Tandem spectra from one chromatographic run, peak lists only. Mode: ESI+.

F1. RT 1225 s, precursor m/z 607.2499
"m/z","Rel. Int."
"607.256","100"

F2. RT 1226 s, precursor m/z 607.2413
"m/z","Rel. Int."
"599.753","53"
"547.244","100"
"487.602","39"

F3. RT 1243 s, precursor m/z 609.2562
"m/z","Rel. Int."
"592.341","33"
"592.259","57"
"591.250","100"
"586.732","11"
"563.713","12"
"559.241","20"
"548.303","11"
"531.235","17"

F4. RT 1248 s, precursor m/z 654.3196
"m/z","Rel. Int."
"640.310","4"
"639.289","7"
"638.511","4"
"638.300","41"
"637.544","4"
"637.302","100"
"582.224","8"
"581.370","10"
"581.315","11"
"581.245","17"

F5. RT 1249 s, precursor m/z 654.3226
"m/z","Rel. Int."
"640.388","4"
"640.323","4"
"639.297","7"
"638.303","44"
"637.305","100"
"582.248","6"
"581.237","24"

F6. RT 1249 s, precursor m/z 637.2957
"m/z","Rel. Int."
"637.297","100"
"583.220","10"
"582.245","39"
"581.243","82"
"526.167","4"
"525.180","14"
"393.088","7"
"385.792","4"
"337.020","6"
"83.050","4"

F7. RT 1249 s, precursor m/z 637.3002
"m/z","Rel. Int."
"637.300","100"
"632.791","3"
"583.215","6"
"582.428","3"
"582.250","26"
"581.240","85"
"526.187","5"
"525.172","10"
"393.093","5"
"376.221","3"

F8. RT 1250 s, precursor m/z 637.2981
"m/z","Rel. Int."
"637.307","100"
"583.330","3"
"583.256","5"
"582.249","29"
"581.245","77"
"526.207","3"
"525.267","4"
"525.176","8"
"393.076","2"
"339.166","2"
"337.013","4"

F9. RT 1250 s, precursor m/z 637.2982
"m/z","Rel. Int."
"637.305","100"
"630.391","2"
"583.251","3"
"582.248","29"
"581.242","74"
"526.176","3"
"525.181","9"
"393.083","10"
"337.014","4"
"294.337","2"
"83.071","2"

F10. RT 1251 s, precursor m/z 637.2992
"m/z","Rel. Int."
"637.304","100"
"621.318","3"
"584.283","5"
"583.308","3"
"583.238","5"
"582.404","3"
"582.243","26"
"581.241","87"
"526.199","3"
"525.181","11"
"393.097","4"
"337.029","4"

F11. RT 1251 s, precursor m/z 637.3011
"m/z","Rel. Int."
"637.303","100"
"583.227","5"
"582.243","28"
"581.242","76"
"526.201","3"
"525.416","4"
"525.168","9"
"469.099","3"
"393.077","5"
"163.010","3"
"147.038","3"

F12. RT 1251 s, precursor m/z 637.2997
"m/z","Rel. Int."
"637.307","100"
"583.360","3"
"583.245","6"
"582.249","27"
"581.245","81"
"526.196","3"
"525.177","10"
"442.247","3"
"393.092","6"
"147.116","5"
"97.056","3"

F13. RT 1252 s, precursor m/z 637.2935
"m/z","Rel. Int."
"637.299","96"
"583.239","3"
"582.245","22"
"581.511","3"
"581.453","4"
"581.242","100"
"526.206","4"
"525.183","9"
"469.131","4"
"449.148","3"
"393.081","5"
"293.162","4"
"147.118","5"

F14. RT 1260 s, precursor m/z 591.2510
"m/z","Rel. Int."
"589.230","82"
"314.267","100"

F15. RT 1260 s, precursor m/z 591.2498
"m/z","Rel. Int."
"591.257","100"
"589.666","4"
"589.233","5"
"537.693","4"

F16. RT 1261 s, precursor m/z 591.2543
"m/z","Rel. Int."
"591.260","100"
"589.253","5"
"318.204","4"
"177.161","4"

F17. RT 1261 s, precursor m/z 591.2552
"m/z","Rel. Int."
"591.262","100"
"313.264","5"

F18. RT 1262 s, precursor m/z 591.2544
"m/z","Rel. Int."
"591.262","100"
"589.270","5"
"533.276","3"
"376.281","3"

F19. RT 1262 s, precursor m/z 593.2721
"m/z","Rel. Int."
"593.271","100"
"591.261","37"
"583.099","3"

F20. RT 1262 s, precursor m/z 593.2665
"m/z","Rel. Int."
"591.255","100"
"510.914","24"
"159.114","16"

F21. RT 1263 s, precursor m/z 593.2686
"m/z","Rel. Int."
"593.276","100"
"591.487","1"
"591.260","12"
"534.254","2"
"533.261","1"

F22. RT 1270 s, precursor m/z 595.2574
"m/z","Rel. Int."
"593.274","100"

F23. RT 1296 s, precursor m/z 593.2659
"m/z","Rel. Int."
"593.275","100"
"533.260","8"

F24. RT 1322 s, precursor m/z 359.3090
"m/z","Rel. Int."
"341.304","16"
"286.290","4"
"285.273","10"
"268.270","9"
"267.271","22"
"249.254","6"
"247.237","4"
"151.148","6"
"137.131","15"
"131.105","5"
"127.149","9"
"124.127","5"
"123.115","19"
"113.135","9"
"111.119","12"
"110.104","6"
"109.102","33"
"103.074","5"
"99.119","19"
"98.104","5"
"97.102","41"
"96.090","12"
"95.085","70"
"89.058","4"
"86.104","6"
"85.101","96"
"83.087","15"
"82.072","4"
"81.069","41"
"79.050","5"
"72.088","6"
"71.085","100"
"71.056","5"
"69.070","27"
"67.057","11"
"57.071","8"

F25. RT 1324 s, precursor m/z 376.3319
"m/z","Rel. Int."
"342.303","15"
"341.301","91"
"303.185","7"
"302.188","10"
"293.185","9"
"292.201","6"
"285.275","25"
"268.272","12"
"267.324","11"
"267.265","41"
"249.255","20"
"169.193","8"
"165.171","10"
"151.151","7"
"138.135","9"
"137.133","7"
"127.146","15"
"123.116","17"
"113.133","14"
"111.117","21"
"110.104","7"
"109.101","58"
"99.119","28"
"97.100","39"
"96.087","17"
"95.085","100"
"86.101","6"
"85.100","60"
"83.085","43"
"83.053","7"
"81.070","40"
"75.037","8"
"71.085","83"
"69.070","15"
"67.053","9"
"57.069","12"

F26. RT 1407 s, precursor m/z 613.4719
"m/z","Rel. Int."
"613.477","100"
"596.477","5"
"595.449","8"
"543.389","6"
"487.348","6"
"378.296","5"
"367.277","4"
"338.276","5"
"337.276","11"
"336.261","5"
"335.255","19"
"333.241","7"
"321.175","5"
"295.226","6"
"263.248","4"
"262.219","6"
"261.216","17"
"260.216","6"
"259.207","8"
"243.191","5"
"209.212","4"
"109.102","6"

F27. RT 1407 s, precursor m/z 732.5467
"m/z","Rel. Int."
"714.560","6"
"571.526","33"
"570.775","6"
"570.508","100"
"553.559","7"
"553.493","11"
"552.504","42"
"535.500","9"
"534.479","9"
"496.324","5"
"314.261","7"
"163.120","8"
"143.074","6"

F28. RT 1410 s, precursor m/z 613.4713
"m/z","Rel. Int."
"613.479","100"
"596.601","3"
"596.481","6"
"595.486","13"
"557.428","4"
"545.420","4"
"529.376","5"
"503.362","5"
"489.360","3"
"465.387","3"
"388.335","3"
"351.293","3"
"343.297","3"
"337.263","5"
"336.256","8"
"335.264","26"
"333.241","7"
"314.281","4"
"263.283","4"
"261.217","8"
"259.205","5"
"241.217","3"
"173.133","5"
"161.160","4"
"149.136","7"
"147.112","3"
"137.135","3"
"123.113","4"
"121.101","4"
"119.086","3"
"109.101","6"
"95.090","3"
"83.087","5"
"79.056","5"
"69.071","3"
"67.053","3"

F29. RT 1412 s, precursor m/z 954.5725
"m/z","Rel. Int."
"918.546","5"
"615.505","13"
"614.483","56"
"613.481","100"
"596.477","11"
"595.566","5"
"595.472","17"
"503.394","7"
"375.293","4"
"337.272","14"
"336.335","4"
"336.268","14"
"335.258","82"
"333.236","19"
"297.125","5"
"290.183","5"
"279.201","6"
"261.218","18"
"259.265","4"
"259.198","6"
"255.219","4"
"197.126","4"
"177.155","4"
"163.061","8"
"134.110","5"
"127.034","4"

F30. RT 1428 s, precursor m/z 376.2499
"m/z","Rel. Int."
"302.189","56"
"293.186","73"
"292.201","100"
"209.132","43"

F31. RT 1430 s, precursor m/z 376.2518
"m/z","Rel. Int."
"358.245","43"
"344.216","30"
"303.194","35"
"302.187","77"
"293.195","100"
"292.198","63"
"276.185","35"
"209.128","38"

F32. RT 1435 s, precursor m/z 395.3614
"m/z","Rel. Int."
"395.357","7"
"379.250","5"
"378.346","5"
"378.294","11"
"378.258","16"
"377.374","4"
"377.261","75"
"376.256","100"
"359.238","5"
"302.245","4"
"293.197","5"
"292.219","5"
"255.223","6"
"240.125","5"
"159.131","5"
"135.112","7"
"133.104","5"
"81.069","5"
"69.068","7"

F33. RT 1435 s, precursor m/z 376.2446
"m/z","Rel. Int."
"358.257","29"
"352.934","27"
"303.183","28"
"302.181","100"
"293.209","53"
"292.203","50"
"210.129","40"
"209.163","30"

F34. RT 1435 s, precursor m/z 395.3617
"m/z","Rel. Int."
"379.261","5"
"378.260","13"
"377.261","90"
"376.259","100"
"302.181","5"
"294.236","7"
"147.110","5"
"145.102","9"
"97.098","6"
"95.084","5"
"81.068","4"

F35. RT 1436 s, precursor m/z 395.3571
"m/z","Rel. Int."
"378.256","15"
"377.264","99"
"376.258","100"
"363.082","5"
"293.218","7"
"280.199","5"
"263.286","5"
"175.142","5"
"161.122","5"
"159.114","12"
"147.117","11"
"145.098","8"
"135.116","5"
"110.102","6"
"105.069","5"
"95.085","6"
"81.069","8"
"71.085","5"
"67.056","5"

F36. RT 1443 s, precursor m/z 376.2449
"m/z","Rel. Int."
"358.253","23"
"303.191","23"
"302.176","100"
"293.186","44"
"292.259","27"
"292.211","83"
"274.226","25"
"209.197","28"
"209.160","35"
"209.128","41"

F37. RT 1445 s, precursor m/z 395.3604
"m/z","Rel. Int."
"395.366","7"
"378.262","27"
"377.261","95"
"376.259","100"
"293.185","6"
"275.271","8"
"213.166","7"
"199.150","7"
"160.115","5"
"151.154","6"
"147.113","7"
"145.100","9"
"135.134","7"
"133.102","8"
"131.095","5"
"121.099","5"
"95.082","6"
"85.098","8"
"81.070","10"
"67.058","7"

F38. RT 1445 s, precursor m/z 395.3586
"m/z","Rel. Int."
"380.262","4"
"378.323","5"
"378.259","12"
"377.260","64"
"376.255","100"
"303.178","4"
"302.183","4"
"227.197","4"
"187.146","4"
"159.119","6"
"147.120","4"
"145.105","6"
"133.096","5"
"131.081","4"
"121.104","6"
"105.070","4"
"95.084","5"
"82.072","4"
"81.070","6"
"79.055","4"
"71.082","6"
"69.072","4"

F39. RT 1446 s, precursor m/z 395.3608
"m/z","Rel. Int."
"378.262","14"
"377.259","66"
"376.376","5"
"376.259","100"
"213.165","6"
"199.143","4"
"177.166","5"
"173.137","5"
"147.123","5"
"145.097","5"
"133.106","4"
"111.115","6"
"109.108","5"
"85.099","8"
"81.070","7"
"69.069","5"
"67.054","5"

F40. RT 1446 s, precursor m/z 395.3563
"m/z","Rel. Int."
"380.350","5"
"378.257","18"
"377.263","100"
"376.388","12"
"376.259","95"
"213.170","7"
"147.114","5"
"145.108","6"
"135.118","6"
"93.071","8"
"91.059","6"
"85.097","7"
"81.070","9"
"69.069","6"

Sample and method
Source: Eremophila ternifolia
Instrument: micrOTOF-Q II
Preparation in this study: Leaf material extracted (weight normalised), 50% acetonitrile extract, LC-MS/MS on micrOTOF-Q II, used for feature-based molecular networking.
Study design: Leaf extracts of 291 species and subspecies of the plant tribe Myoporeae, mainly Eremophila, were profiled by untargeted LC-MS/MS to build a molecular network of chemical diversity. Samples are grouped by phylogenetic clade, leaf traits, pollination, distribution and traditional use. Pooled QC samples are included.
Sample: material: leaf extract; phylogenetic clade: h3; setting: eremean
Title: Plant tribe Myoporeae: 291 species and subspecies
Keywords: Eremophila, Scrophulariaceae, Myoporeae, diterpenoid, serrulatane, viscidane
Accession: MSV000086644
